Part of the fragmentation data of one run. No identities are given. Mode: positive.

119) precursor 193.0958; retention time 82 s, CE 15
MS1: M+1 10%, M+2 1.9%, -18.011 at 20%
major (over 50%): 118.9216; 126.0748; 152.0564; 124.0386; 150.9122 | moderate (10 to 50%): 193.0963; 110.9868; 175.0957; 150.0907; 148.0763

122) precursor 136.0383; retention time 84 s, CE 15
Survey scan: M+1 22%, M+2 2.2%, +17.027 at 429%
major (over 50%): 110.0592; 120.0555 | moderate (10 to 50%): 120.0807; 136.0389

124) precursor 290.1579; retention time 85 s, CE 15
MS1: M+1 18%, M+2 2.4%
major (over 50%): 229.0723; 231.8559; 192.8820; 105.0561; 112.0216; 218.9978; 226.1027; 170.9763; 205.9869 | moderate (10 to 50%): 124.0185

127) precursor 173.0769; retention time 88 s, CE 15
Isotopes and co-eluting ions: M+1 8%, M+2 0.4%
major (over 50%): 146.0583; 118.0636 | moderate (10 to 50%): 120.0796; 149.0685; 128.0487; 132.0407 | minor (up to 10%): 117.0560; 127.0504; 106.0626; 133.0740

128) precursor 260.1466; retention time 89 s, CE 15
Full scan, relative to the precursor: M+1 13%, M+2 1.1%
major (over 50%): 114.0669 | moderate (10 to 50%): 260.1505; 133.9104; 144.1008; 136.9290; 228.0842; 150.9120; 113.0575; 181.0187; 114.0630

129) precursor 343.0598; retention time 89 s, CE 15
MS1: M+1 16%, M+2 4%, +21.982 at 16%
major (over 50%): 168.1008 | moderate (10 to 50%): 152.0548; 206.8255; 140.0314; 148.9221; 133.9097; 200.9843; 178.0573; 222.9614; 220.9853

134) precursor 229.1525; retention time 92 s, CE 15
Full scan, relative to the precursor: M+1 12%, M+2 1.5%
major (over 50%): 229.1517; 142.0845 | minor (up to 10%): 166.9253; 153.0648; 150.9154; 115.0499; 210.1570; 143.0852; 183.1514; 143.1173

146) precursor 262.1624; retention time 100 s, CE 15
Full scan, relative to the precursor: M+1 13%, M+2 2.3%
major (over 50%): 144.1006; 221.0016; 191.0806; 133.0304 | moderate (10 to 50%): 119.0601; 145.0738; 161.0803; 185.0667; 174.0887; 132.9023

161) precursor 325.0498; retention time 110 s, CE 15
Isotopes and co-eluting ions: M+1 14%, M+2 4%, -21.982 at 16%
major (over 50%): 151.0360; 199.0192 | moderate (10 to 50%): 152.0689; 148.0599; 133.0756; 150.0909; 264.1179; 106.9779; 149.0681; 150.0872

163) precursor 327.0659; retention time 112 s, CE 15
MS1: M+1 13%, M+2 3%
major (over 50%): 136.0391 | moderate (10 to 50%): 152.1060; 155.1158; 151.0352; 199.0176; 167.0344; 144.1017; 153.1006; 210.0935; 209.8741

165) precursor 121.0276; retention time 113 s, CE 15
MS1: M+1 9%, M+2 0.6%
major (over 50%): 103.0535; 109.0493; 121.0267 | moderate (10 to 50%): 107.0592

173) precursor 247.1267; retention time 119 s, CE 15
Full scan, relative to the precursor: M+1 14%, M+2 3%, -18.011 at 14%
major (over 50%): 132.0996; 155.1167; 138.0907; 159.0687; 115.0536; 146.0850; 144.0776; 173.0700; 103.0536; 232.0954

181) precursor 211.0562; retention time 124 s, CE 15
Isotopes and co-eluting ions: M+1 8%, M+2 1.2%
major (over 50%): 211.0559 | moderate (10 to 50%): 168.0450; 142.0649; 193.1311; 160.0736; 106.0507; 192.1027; 140.0534; 167.0753; 117.0560

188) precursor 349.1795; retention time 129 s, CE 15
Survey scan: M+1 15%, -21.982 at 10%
major (over 50%): 349.1785 | moderate (10 to 50%): 176.0680; 108.0420 | minor (up to 10%): 177.0539; 148.0766; 148.0720; 120.0787; 127.0546; 174.0529; 192.0670

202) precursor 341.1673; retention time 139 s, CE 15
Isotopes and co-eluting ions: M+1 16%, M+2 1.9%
major (over 50%): 164.0701 | moderate (10 to 50%): 136.0747; 160.0764; 149.0492 | minor (up to 10%): 144.0988; 147.0608; 166.0727; 119.0456; 160.0699; 160.0510

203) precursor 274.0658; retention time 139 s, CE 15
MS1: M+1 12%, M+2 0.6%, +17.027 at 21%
major (over 50%): 189.9952; 216.1006; 127.9808; 171.0897 | moderate (10 to 50%): 135.9802; 191.0026; 153.9801; 213.0998; 150.0400; 174.0181

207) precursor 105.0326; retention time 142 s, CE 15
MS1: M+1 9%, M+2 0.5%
major (over 50%): 105.0329

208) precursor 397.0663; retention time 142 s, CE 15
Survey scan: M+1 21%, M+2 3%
major (over 50%): 174.0218 | moderate (10 to 50%): 218.0105; 192.0314; 175.0247 | minor (up to 10%): 309.0895; 117.0004; 144.9942; 225.1087; 144.0112; 147.0130

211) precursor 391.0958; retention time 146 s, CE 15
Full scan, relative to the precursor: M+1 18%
major (over 50%): 391.0963 | moderate (10 to 50%): 177.0545; 117.0317; 215.0509; 145.0274 | minor (up to 10%): 217.0958; 216.0981; 149.0224; 373.0842; 117.0690

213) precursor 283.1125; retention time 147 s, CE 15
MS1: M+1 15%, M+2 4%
major (over 50%): 130.0638; 134.0976; 167.0711; 106.0642 | moderate (10 to 50%): 182.0555; 163.0052; 158.0574; 238.0794; 132.0796; 198.0859

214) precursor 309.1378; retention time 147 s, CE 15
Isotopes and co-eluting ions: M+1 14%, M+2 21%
major (over 50%): 309.1337; 209.8708 | moderate (10 to 50%): 213.0905; 212.0872; 151.0881; 237.0988; 149.0199; 151.0724; 118.0636; 163.0743

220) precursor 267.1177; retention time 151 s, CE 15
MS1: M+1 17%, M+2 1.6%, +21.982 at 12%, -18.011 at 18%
major (over 50%): 234.1018; 131.0841; 124.0189; 143.0852; 131.0702; 176.1038; 136.0205; 167.0742; 162.0896; 132.0546

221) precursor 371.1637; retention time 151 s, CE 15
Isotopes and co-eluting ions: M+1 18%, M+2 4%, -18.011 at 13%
major (over 50%): 177.0536; 195.0615 | moderate (10 to 50%): 196.1310; 149.0570; 178.0602; 194.0811; 178.1216; 167.0390; 160.9906; 150.0643

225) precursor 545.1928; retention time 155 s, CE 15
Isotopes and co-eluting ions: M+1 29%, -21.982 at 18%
major (over 50%): 371.1065; 545.1951; 369.1576; 369.1195; 289.9851; 371.1718; 353.1270; 372.1458; 292.9712; 293.0015

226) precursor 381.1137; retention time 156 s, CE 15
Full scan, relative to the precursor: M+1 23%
major (over 50%): 205.0838 | moderate (10 to 50%): 187.1076; 206.0888 | minor (up to 10%): 211.0287; 209.1262; 381.1156; 163.0730; 117.0724; 141.1021; 207.0670

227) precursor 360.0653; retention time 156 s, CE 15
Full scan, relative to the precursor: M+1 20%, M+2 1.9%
major (over 50%): 273.1212; 213.1013 | moderate (10 to 50%): 255.1128; 283.1043; 199.0836; 185.1044; 301.1163; 273.1286; 170.0835; 255.1073

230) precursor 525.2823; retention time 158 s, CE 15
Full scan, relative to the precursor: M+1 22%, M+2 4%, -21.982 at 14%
major (over 50%): 525.2828 | minor (up to 10%): 350.1563; 159.9957; 200.1050; 370.1241; 353.1549; 297.1832; 477.9205; 312.1540; 351.1779

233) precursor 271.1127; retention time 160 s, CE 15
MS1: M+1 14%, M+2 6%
major (over 50%): 167.0710; 115.0534; 132.9045; 129.9733; 213.0712; 168.0848; 183.9818; 192.1015 | moderate (10 to 50%): 110.0594; 224.0654

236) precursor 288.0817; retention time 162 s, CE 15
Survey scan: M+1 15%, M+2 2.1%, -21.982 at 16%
major (over 50%): 285.8541; 144.0799; 122.0623; 200.9833; 168.0798; 155.0107; 119.0841; 131.0860; 141.0159; 134.0977

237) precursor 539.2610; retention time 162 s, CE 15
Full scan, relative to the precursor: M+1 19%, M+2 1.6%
major (over 50%): 539.2610 | moderate (10 to 50%): 481.2513; 481.2624 | minor (up to 10%): 482.2586; 513.2496; 363.0993; 257.0685; 205.0465; 500.9364; 226.0366

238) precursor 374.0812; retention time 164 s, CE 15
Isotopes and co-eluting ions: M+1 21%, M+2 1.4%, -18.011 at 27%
major (over 50%): 198.0502 | moderate (10 to 50%): 199.0548; 199.0207; 125.0640 | minor (up to 10%): 200.0689; 214.1364; 180.0227; 128.0619; 246.1368; 130.0639

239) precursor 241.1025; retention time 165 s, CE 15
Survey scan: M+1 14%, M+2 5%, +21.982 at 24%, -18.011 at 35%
major (over 50%): 119.0834; 167.0728; 128.0594; 227.0664; 196.9805; 215.1457; 130.0634; 183.0752; 135.0798; 199.0867

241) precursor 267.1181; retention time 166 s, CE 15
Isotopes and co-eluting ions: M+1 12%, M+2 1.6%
major (over 50%): 240.1811; 187.1142; 182.0572; 235.7603; 142.1353; 105.0672; 129.0701; 110.9796; 267.1187; 154.8248

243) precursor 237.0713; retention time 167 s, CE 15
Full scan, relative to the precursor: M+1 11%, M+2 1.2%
major (over 50%): 237.0710; 115.0545; 117.0704; 105.0700; 118.0653; 160.0737 | moderate (10 to 50%): 133.9130; 135.0800; 151.0897; 149.9081

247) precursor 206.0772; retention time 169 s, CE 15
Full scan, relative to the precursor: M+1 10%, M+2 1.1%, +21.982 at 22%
major (over 50%): 105.0332; 152.8676; 146.0588; 112.9989 | moderate (10 to 50%): 127.0523; 141.0430; 105.0726; 106.8860; 174.8143; 169.9209

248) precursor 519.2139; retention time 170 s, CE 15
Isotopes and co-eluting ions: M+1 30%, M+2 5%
major (over 50%): 519.2137; 343.1845 | moderate (10 to 50%): 199.0200; 181.0088; 344.1884 | minor (up to 10%): 162.9994; 200.0227; 239.1783; 345.1210; 343.1151

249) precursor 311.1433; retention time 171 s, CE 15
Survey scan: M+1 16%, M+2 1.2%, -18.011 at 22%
major (over 50%): 311.1440 | moderate (10 to 50%): 141.9694; 113.9730; 156.9779; 213.1313; 208.0750; 164.0081; 226.9635; 229.0168; 193.1327

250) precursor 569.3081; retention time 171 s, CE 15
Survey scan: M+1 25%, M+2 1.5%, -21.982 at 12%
major (over 50%): 569.3129 | moderate (10 to 50%): 362.3220; 199.0166; 341.1550; 213.0390; 251.1527; 511.1296; 155.0861; 152.9865; 327.0946

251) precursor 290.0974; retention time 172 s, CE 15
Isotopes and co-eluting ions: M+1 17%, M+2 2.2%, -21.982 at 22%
major (over 50%): 229.0946 | moderate (10 to 50%): 105.0331; 243.1120; 147.0283; 230.0952; 141.0714; 103.0517; 147.9826; 196.0357; 135.8193

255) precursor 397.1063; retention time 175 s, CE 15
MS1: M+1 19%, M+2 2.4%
major (over 50%): 221.0784 | moderate (10 to 50%): 343.0247; 279.9360; 234.9673; 220.1038; 190.9751; 114.0637; 219.0976; 223.0940; 284.0064

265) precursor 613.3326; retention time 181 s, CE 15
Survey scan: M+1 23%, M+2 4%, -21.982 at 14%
major (over 50%): 613.3329

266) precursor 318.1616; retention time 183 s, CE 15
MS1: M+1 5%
major (over 50%): 148.0426; 107.0867; 256.1683; 135.0824; 145.9811; 117.0724; 119.0446; 268.1277; 178.0773; 160.0942

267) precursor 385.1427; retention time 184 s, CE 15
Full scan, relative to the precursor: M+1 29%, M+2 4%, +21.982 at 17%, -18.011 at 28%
major (over 50%): 211.1289; 209.1104; 209.1170; 254.2932; 385.1421; 176.8974; 195.0585; 251.1563; 244.0615; 164.0662

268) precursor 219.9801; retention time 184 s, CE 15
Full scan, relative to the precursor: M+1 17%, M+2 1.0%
major (over 50%): 181.0533; 105.0682; 154.0659; 129.0678; 158.0577; 139.0051; 177.1371; 117.0700; 161.0622; 164.0164

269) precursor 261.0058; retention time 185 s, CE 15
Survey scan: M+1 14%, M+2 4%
major (over 50%): 181.0536; 197.0588; 141.0716; 205.0539; 159.0863; 184.0500; 129.0664; 136.9300; 200.0851; 133.9118

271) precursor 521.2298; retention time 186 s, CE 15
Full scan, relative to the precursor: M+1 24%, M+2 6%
major (over 50%): 521.2303 | moderate (10 to 50%): 345.2032; 199.0198 | minor (up to 10%): 495.1750; 124.9894; 105.0391; 350.4134; 178.9780; 346.2007; 207.1154

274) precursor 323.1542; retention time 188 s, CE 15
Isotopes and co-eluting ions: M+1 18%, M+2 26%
major (over 50%): 226.1025; 125.0256; 221.0811; 186.0348; 164.0887; 264.0774; 196.0443; 209.8728; 282.3383; 201.0167

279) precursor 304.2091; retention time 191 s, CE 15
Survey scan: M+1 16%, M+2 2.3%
major (over 50%): 304.2078 | moderate (10 to 50%): 144.1013; 245.1390; 129.0770; 180.1071; 116.0613; 128.8694; 125.0940; 218.0799; 231.0975

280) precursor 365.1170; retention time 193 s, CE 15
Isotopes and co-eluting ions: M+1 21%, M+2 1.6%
major (over 50%): 286.1957; 147.9969; 191.1039; 238.0657; 165.0541; 159.1209; 191.0672; 233.0477; 201.2144; 112.0738

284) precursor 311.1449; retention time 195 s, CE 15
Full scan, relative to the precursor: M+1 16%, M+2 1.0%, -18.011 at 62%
major (over 50%): 210.8730; 209.8724; 211.8676; 311.1460 | moderate (10 to 50%): 251.8970; 197.0810; 115.0522; 145.0658; 250.8971; 193.1007

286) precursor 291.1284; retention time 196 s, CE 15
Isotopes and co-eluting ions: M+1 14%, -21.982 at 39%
major (over 50%): 133.1009; 105.0692; 145.1024; 142.0789 | moderate (10 to 50%): 172.0267; 119.0833; 192.8674; 181.8842; 129.0664; 164.0704

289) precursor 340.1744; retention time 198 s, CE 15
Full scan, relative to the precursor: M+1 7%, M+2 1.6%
major (over 50%): 340.1783; 170.0853 | moderate (10 to 50%): 114.9989; 214.9780; 337.1280; 198.9932; 198.0219; 226.2747; 180.9896; 207.0800

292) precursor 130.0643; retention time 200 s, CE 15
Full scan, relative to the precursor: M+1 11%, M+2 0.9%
major (over 50%): 105.0681; 130.0610 | moderate (10 to 50%): 115.0557; 117.0573

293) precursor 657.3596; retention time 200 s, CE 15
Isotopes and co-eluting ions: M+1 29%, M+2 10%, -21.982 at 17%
major (over 50%): 657.3630; 156.9613; 393.1467; 234.8183; 289.0160; 303.1057; 210.0329; 578.6362 | moderate (10 to 50%): 617.0789; 221.0257

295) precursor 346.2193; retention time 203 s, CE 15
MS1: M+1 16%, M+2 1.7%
major (over 50%): 346.2194; 139.1113 | moderate (10 to 50%): 121.0997; 185.1154; 182.1369; 201.0376; 269.1415; 140.1149; 261.0892; 273.9126

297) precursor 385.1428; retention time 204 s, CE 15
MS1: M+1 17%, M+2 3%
major (over 50%): 209.1161; 209.1110; 113.0223; 233.9578 | moderate (10 to 50%): 211.1266; 224.0827; 227.0128; 116.0178; 265.0894; 105.0695

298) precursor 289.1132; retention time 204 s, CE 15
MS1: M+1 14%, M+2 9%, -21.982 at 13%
major (over 50%): 145.0626; 159.0111; 144.0805; 289.1120; 152.0621; 142.9399; 132.9942 | moderate (10 to 50%): 155.0671; 163.0850; 201.1000

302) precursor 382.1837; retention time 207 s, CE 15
major (over 50%): 382.1789 | moderate (10 to 50%): 143.0826; 121.0665; 209.0282; 263.1247; 220.1300; 207.0925; 205.0728; 297.0668; 171.1450

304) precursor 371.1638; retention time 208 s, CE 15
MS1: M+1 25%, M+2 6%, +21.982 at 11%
major (over 50%): 371.1638; 231.0369; 197.0359 | moderate (10 to 50%): 162.8932; 194.1187; 151.9107; 177.0886; 204.9260; 255.1058; 259.1302

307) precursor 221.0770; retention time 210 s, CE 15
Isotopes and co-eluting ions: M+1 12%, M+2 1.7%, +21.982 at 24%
major (over 50%): 180.0082 | moderate (10 to 50%): 186.0433; 141.0686; 176.0668; 180.9924; 216.0344; 139.0063; 201.0018; 114.0452; 197.2003

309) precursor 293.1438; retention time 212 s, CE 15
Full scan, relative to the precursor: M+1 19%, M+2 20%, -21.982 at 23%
major (over 50%): 191.9872; 222.1123; 119.0862; 161.9759; 182.0007; 276.9418; 175.1487; 247.1440 | moderate (10 to 50%): 253.0194; 157.0929

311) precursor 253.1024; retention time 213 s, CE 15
major (over 50%): 128.0603; 241.0529; 140.9159; 132.0891; 132.9023; 120.0326; 136.9054; 153.9162; 245.0082; 193.1315

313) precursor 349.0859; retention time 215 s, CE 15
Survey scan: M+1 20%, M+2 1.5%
major (over 50%): 193.9263; 186.9930; 209.7783; 177.0530; 155.8330; 330.9478; 182.9956; 112.9218; 335.1903; 213.0296

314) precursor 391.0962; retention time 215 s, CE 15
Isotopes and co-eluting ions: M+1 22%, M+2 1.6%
major (over 50%): 219.0660; 215.0619; 202.0225 | moderate (10 to 50%): 133.0279; 310.1017; 120.0801; 230.7646; 253.9104; 134.0706; 309.0010

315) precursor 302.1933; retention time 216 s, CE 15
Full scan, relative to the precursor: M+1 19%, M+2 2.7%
major (over 50%): 145.1006; 180.0982; 179.0401; 302.1931; 209.8692; 137.0709 | moderate (10 to 50%): 187.1182; 162.0890; 240.1100; 147.0459

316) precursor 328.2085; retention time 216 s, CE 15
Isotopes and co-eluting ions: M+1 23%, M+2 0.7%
major (over 50%): 209.8731 | moderate (10 to 50%): 209.8679; 328.2077; 137.0567; 228.8837; 107.0855; 315.3052; 154.9926; 155.0834; 161.0841

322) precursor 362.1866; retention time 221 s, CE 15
major (over 50%): 262.0821; 109.0082; 261.0780; 280.8068; 181.0834; 289.0413; 159.0377; 187.0945; 277.1873; 325.1411

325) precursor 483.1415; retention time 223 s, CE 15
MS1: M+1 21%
major (over 50%): 307.1121 | moderate (10 to 50%): 308.1150 | minor (up to 10%): 289.1012

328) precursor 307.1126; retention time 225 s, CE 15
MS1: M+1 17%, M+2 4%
major (over 50%): 209.8704 | moderate (10 to 50%): 227.8835; 250.8986; 210.8689 | minor (up to 10%): 192.8690; 210.8810; 227.1037; 158.0733; 245.8901; 268.9086

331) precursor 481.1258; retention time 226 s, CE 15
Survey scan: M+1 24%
major (over 50%): 305.0956 | moderate (10 to 50%): 307.1110; 306.1000 | minor (up to 10%): 287.0833; 191.9854; 306.0915; 260.0457; 481.1277; 305.0386; 287.0882

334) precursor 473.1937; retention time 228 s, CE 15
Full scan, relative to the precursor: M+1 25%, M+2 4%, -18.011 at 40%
major (over 50%): 297.1677; 297.1586 | moderate (10 to 50%): 165.0549; 309.0471; 205.0517; 245.0782; 170.9362; 296.0945; 415.1214; 107.1224

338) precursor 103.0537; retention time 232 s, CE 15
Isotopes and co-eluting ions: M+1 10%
major (over 50%): 102.3277; 102.9368

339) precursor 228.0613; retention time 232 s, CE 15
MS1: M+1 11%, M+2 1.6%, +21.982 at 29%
major (over 50%): 217.0507; 202.0841; 142.0855; 121.1035; 201.1207; 132.9033; 133.0586; 118.0574; 147.0550; 100.9551

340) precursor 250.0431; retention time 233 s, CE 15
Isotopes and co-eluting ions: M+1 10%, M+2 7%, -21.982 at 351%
major (over 50%): 149.9059; 132.9033 | moderate (10 to 50%): 150.9126; 151.9218; 168.9233; 167.9187; 190.9291; 150.9068; 157.9706; 143.0192

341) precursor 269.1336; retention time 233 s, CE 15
major (over 50%): 153.0170 | moderate (10 to 50%): 148.9215; 165.0644; 225.9198 | minor (up to 10%): 198.0908; 212.8692; 151.0381; 187.8776; 156.0908; 245.0375

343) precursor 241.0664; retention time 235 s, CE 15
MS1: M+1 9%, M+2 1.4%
major (over 50%): 130.0654; 153.0688; 166.9990; 134.0706; 120.9558; 151.9191; 114.0161; 151.1393; 141.0707; 131.0862

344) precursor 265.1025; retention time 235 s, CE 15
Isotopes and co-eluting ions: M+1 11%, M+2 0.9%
major (over 50%): 133.9113; 151.9206; 132.0585; 148.9880; 145.0299 | moderate (10 to 50%): 150.9155; 153.0165; 199.1215; 122.0712; 195.0300

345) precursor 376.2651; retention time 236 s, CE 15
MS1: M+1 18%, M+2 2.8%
major (over 50%): 376.2661 | moderate (10 to 50%): 157.1469; 161.1313; 284.1830; 359.1376; 204.0617; 214.9602; 147.9933; 176.1001; 203.1022

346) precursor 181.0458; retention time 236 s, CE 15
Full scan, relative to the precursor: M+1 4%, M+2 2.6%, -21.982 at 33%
major (over 50%): 124.0765; 165.0671; 168.0712; 119.0863; 166.0372; 138.0638 | moderate (10 to 50%): 137.0590; 127.0529; 126.0552; 167.0724

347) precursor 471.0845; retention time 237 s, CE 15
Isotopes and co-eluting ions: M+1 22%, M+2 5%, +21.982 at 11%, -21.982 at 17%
major (over 50%): 297.1649 | moderate (10 to 50%): 295.1498 | minor (up to 10%): 151.0036; 349.8902; 180.0968; 100.9665; 199.9840; 220.1301; 423.9940; 297.1360

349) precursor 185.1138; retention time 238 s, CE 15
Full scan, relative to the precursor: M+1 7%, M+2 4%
major (over 50%): 115.0558; 134.1647; 170.0711; 143.0880; 135.8279 | moderate (10 to 50%): 126.1017; 120.0015; 158.1346; 164.9661; 173.0309

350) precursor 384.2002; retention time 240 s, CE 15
major (over 50%): 384.1981 | moderate (10 to 50%): 225.9920 | minor (up to 10%): 289.8384; 204.0225; 191.1001; 195.1490; 285.7801; 331.1745; 369.1238; 317.8506

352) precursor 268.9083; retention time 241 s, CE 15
major (over 50%): 157.0994; 133.0644; 168.0819; 154.0786; 164.0633 | moderate (10 to 50%): 179.0381; 159.0806; 201.0224; 147.1159; 201.0592

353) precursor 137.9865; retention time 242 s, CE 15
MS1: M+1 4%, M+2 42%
major (over 50%): 115.0534 | moderate (10 to 50%): 125.1795

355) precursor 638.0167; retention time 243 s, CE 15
major (over 50%): 434.4583; 276.2078; 299.2621; 436.1494; 547.0581; 102.9511; 191.0152; 257.3136; 574.6003; 343.1652

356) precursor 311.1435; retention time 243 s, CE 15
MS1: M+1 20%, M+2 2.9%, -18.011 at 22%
major (over 50%): 209.8713 | moderate (10 to 50%): 210.8732; 212.8754; 105.0020; 251.8990; 250.9030; 209.9408; 150.9122; 227.8820; 105.0717

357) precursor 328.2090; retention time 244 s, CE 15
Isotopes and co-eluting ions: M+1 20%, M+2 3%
major (over 50%): 209.8730 | moderate (10 to 50%): 227.8824; 212.8718; 210.8680; 328.2053 | minor (up to 10%): 227.1710; 128.0618; 154.9975; 289.0650; 211.0345

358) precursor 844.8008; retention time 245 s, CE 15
major (over 50%): 211.1481; 129.1008; 814.6013; 699.3199; 477.3109; 705.2936; 715.7317 | moderate (10 to 50%): 321.2158; 597.8283; 452.8727

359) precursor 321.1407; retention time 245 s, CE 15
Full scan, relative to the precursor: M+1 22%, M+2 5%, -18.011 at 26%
major (over 50%): 185.9498; 152.0742; 149.0066; 172.0757; 190.0181; 280.0970; 261.1173; 180.0694; 126.0174; 223.8061

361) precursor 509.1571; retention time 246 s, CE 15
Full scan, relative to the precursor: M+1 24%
major (over 50%): 333.1281 | moderate (10 to 50%): 334.1323 | minor (up to 10%): 335.1393

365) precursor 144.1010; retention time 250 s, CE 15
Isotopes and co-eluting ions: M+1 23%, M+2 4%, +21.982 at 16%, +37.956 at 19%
major (over 50%): 128.0603 | moderate (10 to 50%): 115.0546; 117.0676

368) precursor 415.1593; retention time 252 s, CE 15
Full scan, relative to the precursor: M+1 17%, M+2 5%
major (over 50%): 209.0474; 227.0573 | moderate (10 to 50%): 153.0205; 415.1625; 210.0516 | minor (up to 10%): 163.0431; 181.0492; 249.8313; 248.9509; 179.0108

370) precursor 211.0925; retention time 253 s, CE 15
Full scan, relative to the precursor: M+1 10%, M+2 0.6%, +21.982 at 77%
major (over 50%): 140.9198 | moderate (10 to 50%): 167.0785; 131.0839; 140.0610; 151.8937; 130.9393; 156.0860; 112.9897; 126.0903; 100.9330

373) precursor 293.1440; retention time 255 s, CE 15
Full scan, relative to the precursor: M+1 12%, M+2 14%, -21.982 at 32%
major (over 50%): 153.0252; 293.1442; 194.0405; 146.0980; 187.0759; 187.0861; 167.1708; 151.0490; 169.0576; 195.0694

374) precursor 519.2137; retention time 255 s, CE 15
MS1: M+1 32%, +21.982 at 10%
major (over 50%): 343.1848; 519.2119 | moderate (10 to 50%): 344.1862; 199.0180 | minor (up to 10%): 198.7750; 248.0657; 312.0032; 173.0947; 447.8795; 452.9287

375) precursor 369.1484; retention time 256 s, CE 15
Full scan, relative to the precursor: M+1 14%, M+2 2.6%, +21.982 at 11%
major (over 50%): 369.1478; 193.1184 | moderate (10 to 50%): 199.0181; 194.1239 | minor (up to 10%): 181.0076; 107.0846; 132.9083; 195.1246; 203.8939; 353.2617

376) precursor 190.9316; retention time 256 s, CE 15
major (over 50%): 163.0923; 179.0865; 165.0670; 115.0527; 112.9903; 135.1145 | moderate (10 to 50%): 152.0691; 152.0425; 180.0820; 109.0767

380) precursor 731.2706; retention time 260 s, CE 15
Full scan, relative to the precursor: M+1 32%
major (over 50%): 731.2700; 385.1127 | moderate (10 to 50%): 555.2419; 209.0824; 297.0987; 191.0726; 713.2550; 386.1162; 281.1039; 298.0967

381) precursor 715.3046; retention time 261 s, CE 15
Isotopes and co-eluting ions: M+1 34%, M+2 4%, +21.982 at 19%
major (over 50%): 369.1472 | moderate (10 to 50%): 370.1512; 193.1204 | minor (up to 10%): 371.1532; 594.0660; 391.1297; 530.9431; 445.1662; 371.1628; 524.0101

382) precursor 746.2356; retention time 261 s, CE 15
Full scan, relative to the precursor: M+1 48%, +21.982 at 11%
major (over 50%): 343.0798; 383.0724; 391.1283; 401.0905; 612.9905; 400.0759; 292.0759; 649.5355; 267.0678; 529.4931

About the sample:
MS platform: Waters SYNAPT G2-S
